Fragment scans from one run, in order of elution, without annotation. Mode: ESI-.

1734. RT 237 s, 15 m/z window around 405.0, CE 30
MZ,Height
50.808,26
51.376,30
52.783,34
57.033,47
59.012,50
61.515,33
63.326,33
99.925,74
113.060,39
118.965,35
121.741,44
123.030,38
146.960,100
148.957,54
152.760,40
174.956,53
234.943,39
239.165,39
293.487,38
341.814,50

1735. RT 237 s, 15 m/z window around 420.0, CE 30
MZ,Height
55.431,30
57.033,41
58.097,20
62.400,23
62.819,21
74.304,22
82.842,23
96.020,20
98.403,23
98.433,23
102.062,22
105.664,22
131.100,24
133.764,27
136.153,24
146.960,57
174.954,63
183.012,37
186.851,26
216.357,28
222.251,24
264.900,75
297.152,30
308.891,37
311.169,100
316.008,26
326.902,45
347.607,30

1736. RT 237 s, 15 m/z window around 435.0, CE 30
MZ,Height
56.150,8
57.033,16
87.007,11
95.049,13
96.959,21
113.277,9
125.490,9
146.960,41
151.003,9
174.955,36
176.439,9
183.011,40
197.951,11
212.879,9
218.357,10
311.168,100
312.171,18
372.739,10

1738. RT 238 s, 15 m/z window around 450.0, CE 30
MZ,Height
50.357,40
51.031,52
57.033,100
58.406,48
63.086,48
73.028,69
87.008,48
88.577,55
95.272,50
97.064,73
99.043,59
132.978,56
174.954,65
177.107,50
181.163,55
238.898,70
296.631,56
320.052,54
345.780,52

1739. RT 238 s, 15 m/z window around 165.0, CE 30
MZ,Height
68.994,100
102.987,5
116.927,54
117.927,6
118.965,5
130.982,7
132.980,4
136.931,11
138.928,5
142.924,8
160.934,6
162.839,5
163.839,7

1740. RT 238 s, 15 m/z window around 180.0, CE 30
MZ,Height
116.927,7
118.965,56
146.960,100
154.946,9
174.955,6

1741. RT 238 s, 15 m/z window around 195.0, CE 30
MZ,Height
57.033,24
57.997,17
58.993,79
59.012,25
61.987,100
87.007,17
99.924,71
115.920,19
116.927,30
125.095,26
129.091,25
135.044,19
139.111,83
141.927,18
142.924,28
143.866,12
143.932,31
150.915,38
154.946,16
155.107,20
155.143,17
156.943,14
160.840,72
162.838,83
164.835,16
168.962,72
170.936,46
172.885,28
172.933,26
176.894,27
177.902,24
182.978,15
183.102,39
191.014,12
191.107,48
194.905,80

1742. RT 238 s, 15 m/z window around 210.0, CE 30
MZ,Height
57.033,13
59.012,9
87.007,8
91.017,5
116.927,36
118.965,9
120.961,5
131.012,9
134.959,10
139.111,13
141.091,12
141.927,13
142.924,69
143.924,11
144.008,40
151.002,5
152.970,17
153.127,6
158.011,5
159.008,11
160.935,22
162.954,12
171.019,6
177.902,12
178.910,12
178.967,5
180.965,100
181.966,24
182.962,25
183.102,5
186.914,8
197.991,28
199.850,15
204.030,13
207.011,14
208.960,6

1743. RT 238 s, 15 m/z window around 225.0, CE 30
MZ,Height
57.033,14
59.012,11
71.049,9
99.924,20
115.920,20
116.927,12
121.028,8
141.927,17
142.924,62
146.960,12
150.937,12
152.933,12
166.985,11
167.143,67
168.146,13
168.949,9
170.944,11
177.902,26
178.932,23
180.927,18
180.966,19
183.138,20
184.877,18
185.874,28
187.871,19
191.919,17
194.980,16
196.943,100
198.939,22
211.133,84
218.030,52
219.027,67
220.026,12
221.023,13
223.132,11
225.149,17

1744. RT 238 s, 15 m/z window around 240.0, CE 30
MZ,Height
57.033,10
59.012,15
79.956,9
85.028,5
87.007,26
97.064,7
99.043,6
99.924,7
102.004,12
103.000,24
108.020,5
116.927,36
118.965,10
138.146,5
142.924,24
146.960,47
150.914,17
153.913,6
154.946,11
172.885,9
174.955,28
177.901,6
178.930,6
180.945,5
181.159,70
182.161,8
194.905,13
194.927,17
196.943,30
197.154,7
210.958,14
219.529,5
224.165,13
225.149,100
226.153,13
233.155,8

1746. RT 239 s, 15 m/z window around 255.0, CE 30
MZ,Height
57.033,9
59.012,10
61.987,5
77.007,5
79.956,9
87.007,9
93.214,5
97.064,10
99.924,9
102.987,5
115.919,14
116.928,9
129.020,19
129.091,7
130.016,88
131.012,75
146.960,11
210.903,26
212.900,17
217.035,9
218.030,25
219.027,12
219.844,10
221.057,5
221.843,9
229.040,5
231.055,9
232.945,5
237.149,5
238.898,20
244.027,11
253.000,6
253.083,100
254.086,12
255.160,11
255.232,62

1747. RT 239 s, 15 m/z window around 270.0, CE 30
MZ,Height
57.033,16
59.012,21
73.028,12
78.943,8
79.956,16
96.959,100
118.965,17
121.028,11
127.112,12
130.016,15
130.982,12
131.012,65
133.008,9
134.036,16
136.931,15
138.927,18
141.091,13
142.924,14
144.032,10
145.027,11
146.960,40
158.978,11
174.955,17
180.966,15
212.900,11
213.148,14
220.970,9
225.186,11
233.861,9
237.009,9
239.035,9
243.055,13
265.148,74
266.150,8
269.046,16
269.175,30

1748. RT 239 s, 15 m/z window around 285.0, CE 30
MZ,Height
53.101,7
56.835,7
57.033,20
59.012,13
73.028,10
79.956,12
83.049,9
87.007,8
88.704,8
91.756,11
96.959,42
102.987,13
108.808,8
118.965,18
120.961,33
128.900,9
130.982,35
131.012,9
137.970,8
146.960,100
148.956,22
158.977,22
164.927,9
170.532,8
174.955,59
176.055,7
180.965,8
181.067,8
183.011,19
216.924,8
255.030,12
279.164,27
283.192,11
283.264,63
285.042,22
285.080,33

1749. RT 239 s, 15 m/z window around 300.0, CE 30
MZ,Height
59.012,6
87.007,10
96.959,5
108.020,10
118.965,13
119.049,6
136.931,10
146.960,90
164.926,8
166.923,5
174.955,68
183.011,62
184.016,7
212.048,4
216.009,4
249.091,4
253.181,5
277.086,9
297.118,5
297.152,100
297.203,4
298.155,17
299.096,16
299.149,9
299.187,15

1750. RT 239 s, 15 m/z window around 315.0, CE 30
MZ,Height
183.011,59
184.017,7
311.168,100
312.172,19
313.167,6

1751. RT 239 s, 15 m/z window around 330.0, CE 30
MZ,Height
183.011,51
184.016,8
197.027,10
323.168,7
325.184,100
326.187,21
327.125,5

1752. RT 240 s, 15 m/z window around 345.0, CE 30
MZ,Height
50.801,9
57.033,12
57.510,9
59.012,21
71.012,12
87.007,12
97.065,20
146.960,14
180.966,16
183.011,100
189.237,11
224.920,12
266.930,14
310.924,14
339.201,93
340.204,21
341.144,22
341.191,10

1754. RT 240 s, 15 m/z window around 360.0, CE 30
MZ,Height
54.106,17
61.638,22
83.049,26
87.007,28
96.959,56
103.929,23
134.036,100
146.960,58
149.059,36
160.590,33
180.965,29
183.010,35
196.943,91
236.906,80
264.901,68
280.895,28
297.153,33
303.558,28
326.901,73
355.160,37

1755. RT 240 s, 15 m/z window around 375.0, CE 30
MZ,Height
57.033,13
59.012,12
72.616,8
82.960,13
85.207,8
86.915,7
87.007,10
89.572,12
96.959,9
97.064,17
146.960,28
170.003,22
174.956,12
183.011,27
196.944,10
218.985,22
236.905,18
264.900,20
280.896,17
293.886,9
300.273,9
311.168,100
312.173,19
312.967,9
326.900,14
327.081,10

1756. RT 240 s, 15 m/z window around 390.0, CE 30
MZ,Height
51.481,40
57.033,74
57.157,41
59.012,81
61.301,40
68.004,39
84.198,44
84.432,45
87.007,60
91.761,94
96.959,68
97.065,79
115.920,75
123.578,44
124.591,42
138.800,43
146.961,81
161.322,47
174.955,67
178.237,49
212.180,51
217.476,46
325.183,100

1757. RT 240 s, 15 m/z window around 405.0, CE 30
MZ,Height
54.066,40
57.033,100
58.744,34
59.012,49
60.449,33
73.162,35
77.185,39
79.050,36
80.665,41
82.660,36
87.007,61
91.762,92
97.064,42
102.765,36
115.669,42
146.960,86
148.956,56
155.853,50
195.266,51

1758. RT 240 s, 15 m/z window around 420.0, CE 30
MZ,Height
52.187,22
57.033,50
59.012,51
70.213,28
80.964,51
87.007,42
97.064,45
134.008,25
134.776,26
146.960,81
174.955,67
219.846,33
235.810,30
242.894,30
264.901,52
291.161,31
311.169,100
326.901,42
349.925,33

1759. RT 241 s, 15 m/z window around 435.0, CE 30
MZ,Height
51.577,10
54.578,10
54.780,11
56.903,9
57.033,29
61.547,11
62.543,10
64.757,11
69.851,13
74.160,13
91.762,20
96.959,16
97.930,13
128.827,12
146.960,52
158.977,14
174.955,56
183.012,41
222.676,12
226.271,13
304.916,15
311.168,100
312.172,24
325.186,14

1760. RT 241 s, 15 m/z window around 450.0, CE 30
MZ,Height
50.562,27
51.500,25
53.044,26
57.033,61
59.012,48
59.233,25
59.383,26
91.401,29
97.064,40
114.289,26
146.960,63
167.780,31
196.942,36
311.169,34
325.184,100
362.316,29

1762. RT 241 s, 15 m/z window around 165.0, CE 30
MZ,Height
68.994,100
102.987,6
116.927,59
117.927,7
118.965,5
130.982,7
132.980,5
136.931,14
142.924,9
160.841,4
160.934,7
162.839,5
163.839,7

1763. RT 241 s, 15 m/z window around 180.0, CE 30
MZ,Height
116.927,7
118.965,57
146.960,100
154.946,10
174.955,6

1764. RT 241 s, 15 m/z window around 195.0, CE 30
MZ,Height
57.033,11
57.997,8
58.993,22
59.012,12
61.987,24
71.049,31
99.924,30
113.096,25
116.927,5
125.096,9
127.111,25
135.043,8
139.111,23
142.924,10
143.931,9
150.915,6
153.912,5
154.946,7
155.106,7
155.143,100
156.146,10
160.841,23
162.838,20
164.836,5
168.962,19
170.936,14
172.884,6
172.933,10
176.894,9
177.902,5
183.101,9
183.138,13
191.014,5
191.107,15
193.086,6
194.904,27

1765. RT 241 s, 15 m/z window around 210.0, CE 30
MZ,Height
57.033,8
59.012,9
97.064,6
116.927,42
117.927,6
118.965,7
130.016,6
131.013,5
134.959,7
139.111,7
141.091,9
141.927,11
142.924,70
143.049,7
143.924,8
144.008,44
146.960,5
152.970,10
158.010,6
159.007,8
159.938,8
160.934,32
162.954,8
169.158,6
177.902,12
178.910,10
178.966,7
180.965,100
181.965,17
182.962,20
186.914,9
197.991,24
199.849,9
204.030,10
207.011,14
208.960,5

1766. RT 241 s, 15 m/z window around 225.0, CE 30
MZ,Height
57.033,9
59.012,4
71.049,5
74.989,13
83.049,8
93.000,10
99.924,5
116.927,4
142.924,19
149.008,11
167.143,23
177.902,5
178.932,7
180.965,5
183.138,5
184.876,4
185.874,7
187.872,4
194.981,7
196.942,28
198.938,6
202.886,5
206.997,4
211.133,28
218.030,15
219.026,12
220.026,4
223.028,100
224.028,18
225.026,8

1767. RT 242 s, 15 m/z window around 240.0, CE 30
MZ,Height
57.033,7
68.994,100
74.989,6
87.007,12
91.020,10
93.000,5
97.064,4
102.004,4
103.000,9
108.020,5
116.927,12
118.965,4
142.924,7
146.960,19
150.914,4
174.955,13
181.159,11
184.983,68
194.905,5
194.927,6
195.138,7
196.942,11
210.957,4
223.028,96
224.028,20
225.025,13
225.149,18
234.980,65

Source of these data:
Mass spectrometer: Thermo Q Exactive Orbitrap
This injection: method: negative ion mode, C18 reversed phase; material: small molecule standard mixes; run type: standard; pulldowngroup: standards; chromatography: Reversed phase; Thermo Hypersil GOLD aQ C18 (100 x 2.1mm,1.9um)
Title: The native small molecule interaction landscape of transcription factors and essential enzymes in E. coli
Accession: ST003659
